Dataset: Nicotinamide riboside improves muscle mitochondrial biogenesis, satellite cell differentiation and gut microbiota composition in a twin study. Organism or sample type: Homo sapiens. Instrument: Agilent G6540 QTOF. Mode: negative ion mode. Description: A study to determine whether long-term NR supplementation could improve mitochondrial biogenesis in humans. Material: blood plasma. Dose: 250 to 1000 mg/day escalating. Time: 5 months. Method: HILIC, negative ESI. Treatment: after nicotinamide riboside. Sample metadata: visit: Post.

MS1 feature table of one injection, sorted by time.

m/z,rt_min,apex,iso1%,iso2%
733.000,11.16,1.1e3,-,-
352.990,11.16,1.0e3,-,-
751.001,11.16,9.7e2,44,87
212.996,11.16,8.9e2,-,-
831.007,11.16,8.3e2,-,-
282.998,11.16,8.0e2,-,-
871.004,11.16,8.0e2,-,-
654.996,11.17,1.2e3,-,-
460.999,11.17,1.2e3,-,-
496.998,11.17,1.1e3,-,-
571.000,11.17,1.1e3,-,-
651.002,11.17,1.1e3,-,-
839.004,11.17,1.0e3,-,-
246.982,11.17,9.3e2,-,-
380.988,11.17,8.8e2,-,-
168.991,11.17,8.6e2,-,-
852.992,11.17,8.3e2,-,-
332.997,11.18,1.3e3,-,-
360.998,11.18,1.2e3,-,-
394.986,11.18,1.1e3,-,-
827.006,11.18,1.1e3,-,-
867.007,11.18,1.1e3,-,-
699.002,11.18,1.0e3,-,-
721.002,11.18,1.0e3,-,-
348.992,11.18,9.1e2,-,-
557.003,11.18,9.0e2,-,-
452.998,11.19,1.2e3,-,-
725.002,11.19,1.1e3,-,-
402.994,11.19,1.1e3,-,-
803.004,11.19,1.0e3,-,-
833.007,11.19,9.6e2,-,-
322.994,11.20,1.2e3,-,-
574.997,11.20,1.2e3,-,-
362.995,11.20,1.1e3,-,-
745.001,11.20,1.1e3,-,-
510.992,11.20,1.1e3,-,-
805.004,11.20,1.1e3,-,-
861.004,11.20,9.9e2,-,-
799.001,11.20,9.2e2,-,-
821.013,11.20,8.2e2,-,-
631.001,11.21,1.1e3,-,-
416.994,11.21,1.1e3,-,-
783.005,11.21,1.0e3,-,-
426.996,11.21,1.0e3,-,-
677.001,11.21,9.8e2,-,-
706.997,11.21,9.3e2,-,-
933.007,11.21,8.7e2,-,-
476.991,11.22,1.2e3,-,-
398.994,11.22,1.0e3,-,-
278.990,11.22,1.0e3,-,-
455.002,11.22,1.0e3,-,-
785.001,11.22,9.6e2,-,-
763.005,11.22,9.4e2,-,-
1119.015,11.22,8.9e2,-,-
865.006,11.22,8.4e2,-,-
997.009,11.22,8.1e2,-,-
288.997,11.22,7.9e2,-,-
534.995,11.23,1.2e3,-,-
626.997,11.23,1.1e3,-,-
342.993,11.23,1.0e3,-,-
284.997,11.23,9.9e2,-,-
674.999,11.23,9.8e2,-,-
815.008,11.23,9.4e2,-,-
937.009,11.23,8.8e2,-,-
283.000,11.23,8.3e2,-,-
961.012,11.23,8.2e2,-,-
881.005,11.24,9.5e2,-,-
675.005,11.24,8.6e2,-,-
620.999,11.25,1.2e3,-,-
647.001,11.25,1.2e3,-,-
474.996,11.25,1.1e3,-,-
701.001,11.25,1.1e3,-,-
256.990,11.25,1.0e3,-,-
887.002,11.25,1.0e3,-,-
835.007,11.25,8.7e2,-,-
486.999,11.26,1.2e3,-,-
789.005,11.26,1.1e3,-,-
707.006,11.26,1.0e3,-,-
823.001,11.26,1.0e3,-,-
693.004,11.26,9.5e2,-,-
945.008,11.26,8.6e2,-,-
687.000,11.27,1.2e3,-,-
494.992,11.27,1.2e3,-,-
463.000,11.27,1.2e3,-,-
286.993,11.27,1.2e3,-,-
747.004,11.27,1.1e3,-,-
755.002,11.27,1.1e3,-,-
611.005,11.27,1.1e3,-,-
274.993,11.27,1.1e3,-,-
819.003,11.27,1.0e3,-,-
1007.011,11.27,9.6e2,-,-
806.994,11.27,8.1e2,-,-
895.003,11.27,8.1e2,-,-
691.000,11.28,1.3e3,-,-
552.999,11.28,1.2e3,-,-
711.001,11.28,1.2e3,-,-
688.999,11.28,1.1e3,-,-
256.985,11.28,9.7e2,-,-
330.995,11.28,9.2e2,-,-
262.993,11.28,8.9e2,-,-
192.990,11.28,8.8e2,-,-
809.010,11.28,8.6e2,-,-
763.010,11.28,8.2e2,-,-
869.013,11.28,8.0e2,-,-
476.994,11.29,1.2e3,-,-
599.000,11.29,1.2e3,-,-
779.006,11.29,9.8e2,-,-
310.992,11.29,8.8e2,-,-
971.012,11.29,8.5e2,-,-
697.007,11.30,1.1e3,-,-
665.003,11.30,1.1e3,-,-
348.993,11.30,1.0e3,-,-
415.001,11.30,1.0e3,-,-
364.995,11.30,9.8e2,-,-
526.998,11.31,1.2e3,-,-
518.997,11.31,1.2e3,-,-
513.001,11.31,1.0e3,-,-
246.983,11.31,8.3e2,-,-
372.997,11.32,1.2e3,-,-
773.003,11.32,1.2e3,-,-
634.999,11.32,1.2e3,-,-
743.004,11.32,1.2e3,-,-
761.004,11.32,1.1e3,-,-
292.987,11.32,1.0e3,-,-
298.995,11.32,9.9e2,-,-
877.009,11.32,8.2e2,-,-
570.993,11.34,1.3e3,-,-
602.998,11.34,1.2e3,-,-
883.005,11.34,9.1e2,-,-
901.000,11.34,8.1e2,-,-
531.002,11.35,1.3e3,-,-
745.001,11.35,1.1e3,-,-
825.004,11.35,1.0e3,-,-
913.006,11.35,8.3e2,-,-
750.999,11.35,8.3e2,-,-
874.993,11.35,8.1e2,-,-
366.994,11.36,1.2e3,-,-
659.000,11.36,1.2e3,-,-
672.999,11.36,1.2e3,-,-
919.009,11.36,1.2e3,-,-
302.992,11.36,1.1e3,-,-
629.002,11.36,1.0e3,-,-
807.005,11.36,9.5e2,-,-
875.010,11.36,9.3e2,-,-
855.008,11.36,9.2e2,-,-
823.012,11.36,9.1e2,-,-
478.994,11.37,1.2e3,-,-
507.002,11.37,1.1e3,-,-
690.991,11.37,1.0e3,-,-
558.992,11.37,9.9e2,-,-
885.002,11.37,8.3e2,-,-
480.997,11.38,1.3e3,-,-
643.001,11.38,1.3e3,-,-
426.991,11.38,1.2e3,-,-
557.004,11.38,1.1e3,-,-
741.004,11.38,1.1e3,-,-
352.992,11.38,1.0e3,-,-
776.997,11.38,9.5e2,-,-
284.997,11.38,9.0e2,-,-
793.009,11.38,8.9e2,-,-
857.007,11.38,8.3e2,-,-
896.999,11.38,8.0e2,-,-
405.002,11.39,1.0e3,-,-
849.003,11.39,9.9e2,-,-
819.008,11.39,9.8e2,-,-
927.008,11.39,8.8e2,-,-
1035.002,11.39,8.8e2,-,-
785.010,11.39,8.2e2,-,-
610.997,11.40,1.0e3,-,-
863.002,11.40,9.1e2,-,-
923.008,11.40,8.2e2,-,-
1063.011,11.40,8.0e2,-,-
520.996,11.41,1.2e3,-,-
474.999,11.41,1.1e3,-,-
749.003,11.41,1.0e3,-,-
646.998,11.42,1.1e3,-,-
737.003,11.42,1.1e3,-,-
414.994,11.42,1.0e3,-,-
853.007,11.42,9.1e2,-,-
983.010,11.42,8.2e2,-,-
420.998,11.43,1.1e3,-,-
380.996,11.43,1.1e3,-,-
811.004,11.43,1.0e3,-,-
659.008,11.43,9.1e2,-,-
959.011,11.43,8.7e2,-,-
955.006,11.43,8.7e2,-,-
897.009,11.43,8.1e2,-,-
795.003,11.44,1.1e3,-,-
530.993,11.44,1.1e3,-,-
719.002,11.44,1.1e3,-,-
809.005,11.44,9.7e2,-,-
629.005,11.44,9.4e2,56,-
871.011,11.44,8.7e2,-,-
649.001,11.45,1.3e3,-,-
627.004,11.45,1.3e3,-,-
354.996,11.45,1.2e3,-,-
389.001,11.45,1.2e3,-,-
663.004,11.45,1.1e3,-,-
703.003,11.45,1.1e3,-,-
290.998,11.45,1.0e3,-,-
847.008,11.45,8.6e2,-,-
634.998,11.46,1.2e3,-,-
474.991,11.46,1.2e3,-,-
412.998,11.46,1.0e3,-,-
829.003,11.46,1.0e3,-,-
242.989,11.46,9.9e2,-,-
951.008,11.46,9.2e2,-,-
624.998,11.47,1.2e3,-,-
476.988,11.47,1.1e3,-,-
759.003,11.47,9.9e2,-,-
863.016,11.47,9.5e2,-,-
564.993,11.48,1.2e3,-,-
378.995,11.48,1.2e3,-,-
666.999,11.48,9.8e2,-,-
238.995,11.48,9.3e2,-,-
767.015,11.48,8.6e2,-,-
575.004,11.49,1.0e3,-,-
869.010,11.49,9.3e2,-,-
192.992,11.49,8.7e2,-,-
616.999,11.50,1.2e3,-,-
588.996,11.50,1.1e3,-,-
362.993,11.50,1.0e3,-,-
837.007,11.50,1.0e3,-,-
246.982,11.50,1.0e3,-,-
736.995,11.50,9.8e2,-,-
753.004,11.50,9.7e2,-,-
248.995,11.50,8.0e2,-,-
430.995,11.51,1.2e3,-,-
706.998,11.51,1.2e3,-,-
859.005,11.51,9.2e2,-,-
284.992,11.51,8.9e2,-,-
901.005,11.51,8.4e2,-,-
665.000,11.52,1.1e3,-,-
685.000,11.52,1.1e3,-,-
821.002,11.52,1.1e3,-,-
398.992,11.52,1.0e3,-,-
278.991,11.52,1.0e3,-,-
593.002,11.52,9.9e2,-,-
668.994,11.52,9.6e2,-,-
833.007,11.52,8.9e2,-,-
1005.007,11.52,8.3e2,-,-
941.015,11.52,8.0e2,-,-
803.005,11.53,1.1e3,-,-
687.008,11.53,1.0e3,-,-
236.979,11.53,9.5e2,-,-
320.993,11.53,8.5e2,-,-
410.994,11.54,1.2e3,-,-
334.988,11.54,1.1e3,-,-
292.991,11.54,9.7e2,-,-
889.009,11.54,9.0e2,-,-
907.012,11.54,8.2e2,-,-
168.991,11.54,8.1e2,-,-
238.996,11.54,8.0e2,-,-
505.002,11.55,1.2e3,-,-
851.006,11.55,1.1e3,-,-
1033.992,11.55,1.0e3,-,-
330.994,11.55,9.8e2,-,-
926.998,11.55,8.1e2,-,-
412.994,11.56,1.2e3,-,-
568.999,11.56,1.2e3,-,-
607.001,11.56,1.1e3,-,-
352.999,11.56,9.0e2,-,-
993.015,11.56,7.9e2,-,-
272.997,11.57,1.2e3,-,-
813.002,11.57,1.1e3,-,-
340.994,11.57,9.9e2,-,-
843.006,11.57,9.7e2,-,-
727.008,11.57,9.7e2,-,-
254.988,11.57,9.7e2,-,-
705.001,11.58,1.1e3,-,-
674.997,11.58,1.1e3,-,-
662.999,11.58,1.1e3,-,-
775.003,11.58,1.1e3,-,-
931.006,11.58,8.6e2,-,-
282.997,11.58,8.3e2,-,-
434.993,11.59,1.2e3,-,-
671.002,11.59,1.1e3,-,-
444.986,11.59,1.1e3,-,-
609.002,11.59,1.0e3,-,-
288.993,11.59,9.2e2,-,-
725.008,11.59,8.7e2,-,-
252.991,11.59,8.3e2,-,-
510.997,11.60,1.2e3,-,-
615.000,11.60,1.2e3,-,-
751.006,11.60,1.1e3,-,-
855.006,11.60,1.0e3,-,-
753.002,11.60,9.6e2,-,-
885.008,11.60,8.6e2,-,-
863.000,11.60,8.4e2,-,-
599.006,11.61,1.2e3,-,-
585.002,11.61,1.2e3,-,-
574.999,11.61,1.2e3,-,-
659.000,11.61,1.2e3,-,-
823.004,11.61,1.0e3,-,-
520.988,11.61,9.1e2,-,-
837.012,11.61,8.9e2,-,-
348.999,11.62,1.2e3,-,-
803.007,11.62,1.0e3,-,-
784.998,11.62,9.4e2,-,-
833.010,11.62,9.2e2,-,-
274.988,11.62,8.0e2,-,-
402.992,11.63,1.2e3,-,-
693.002,11.63,1.0e3,-,-
1007.009,11.63,7.9e2,-,-
496.998,11.64,1.1e3,-,-
398.999,11.64,1.1e3,-,-
378.994,11.64,1.0e3,-,-
691.003,11.64,1.0e3,-,-
811.002,11.64,1.0e3,-,-
785.006,11.64,1.0e3,-,-
283.001,11.64,9.7e2,-,-
625.007,11.64,9.6e2,-,-
873.005,11.64,8.9e2,-,-
302.988,11.65,1.2e3,-,-
370.997,11.65,1.2e3,-,-
875.004,11.65,8.9e2,-,-
953.017,11.65,8.0e2,-,-
418.994,11.66,1.2e3,-,-
479.001,11.66,1.1e3,-,-
625.000,11.66,1.0e3,-,-
743.003,11.66,9.7e2,-,-
847.011,11.66,9.6e2,-,-
254.989,11.66,8.5e2,-,-
581.003,11.67,1.3e3,-,-
192.991,11.67,1.1e3,-,-
779.002,11.67,1.1e3,-,-
474.997,11.67,1.1e3,-,-
825.004,11.67,1.0e3,-,-
790.999,11.67,1.0e3,-,-
871.005,11.67,9.2e2,-,-
364.996,11.67,8.6e2,-,-
1075.014,11.67,8.2e2,-,-
644.999,11.68,1.2e3,-,-
757.004,11.68,1.1e3,-,-
789.000,11.68,9.1e2,-,-
865.009,11.68,8.5e2,-,-
893.006,11.68,8.3e2,-,-
941.009,11.68,8.3e2,-,-
793.006,11.69,1.2e3,-,-
310.997,11.69,1.0e3,-,-
917.011,11.69,9.5e2,-,-
739.005,11.70,1.0e3,-,-
826.998,11.70,9.0e2,-,-
987.003,11.70,8.3e2,-,-
476.998,11.71,1.1e3,-,-
291.003,11.71,8.9e2,-,-
897.007,11.71,8.5e2,-,-
899.010,11.71,8.2e2,-,-
925.007,11.71,8.1e2,-,-
534.998,11.72,1.3e3,-,-
698.995,11.72,1.2e3,-,-
462.995,11.72,1.1e3,-,-
478.994,11.72,1.0e3,-,-
398.992,11.72,1.0e3,-,-
949.006,11.72,8.0e2,-,-
302.990,11.73,1.2e3,-,-
911.005,11.73,9.2e2,-,-
905.011,11.73,8.9e2,-,-
689.002,11.74,1.1e3,-,-
278.990,11.74,1.1e3,-,-
583.004,11.74,9.7e2,-,-
913.009,11.74,8.5e2,-,-
421.000,11.75,1.3e3,-,-
729.003,11.75,1.1e3,-,-
665.007,11.75,1.1e3,-,-
841.003,11.75,9.7e2,-,-
855.005,11.75,9.3e2,-,-
223.000,11.75,8.7e2,-,-
683.001,11.76,1.2e3,-,-
635.006,11.76,1.0e3,-,-
248.999,11.76,8.2e2,-,-
939.014,11.76,8.2e2,-,-
338.997,11.77,1.2e3,-,-
334.994,11.77,1.1e3,-,-
336.992,11.78,1.3e3,-,-
518.996,11.78,1.3e3,-,-
805.004,11.78,1.0e3,-,-
933.005,11.78,8.5e2,-,-
513.001,11.79,1.2e3,-,-
208.984,11.79,9.4e2,-,-
363.000,11.79,8.8e2,-,-
494.992,11.80,1.2e3,-,-
526.995,11.80,1.2e3,-,-
288.996,11.80,1.2e3,-,-
725.002,11.80,1.2e3,-,-
226.992,11.80,1.1e3,-,-
250.994,11.80,1.1e3,-,-
801.006,11.80,9.7e2,-,-
291.006,11.81,1.2e3,-,-
560.998,11.81,1.1e3,-,-
593.003,11.81,1.1e3,-,-
821.002,11.81,1.0e3,-,-
266.989,11.81,1.0e3,-,-
113.989,11.81,9.8e2,-,-
767.003,11.81,9.4e2,-,-
750.997,11.81,9.3e2,-,-
741.000,11.81,8.4e2,-,-
600.997,11.82,1.2e3,-,-
542.997,11.82,1.1e3,-,-
761.010,11.82,1.1e3,-,-
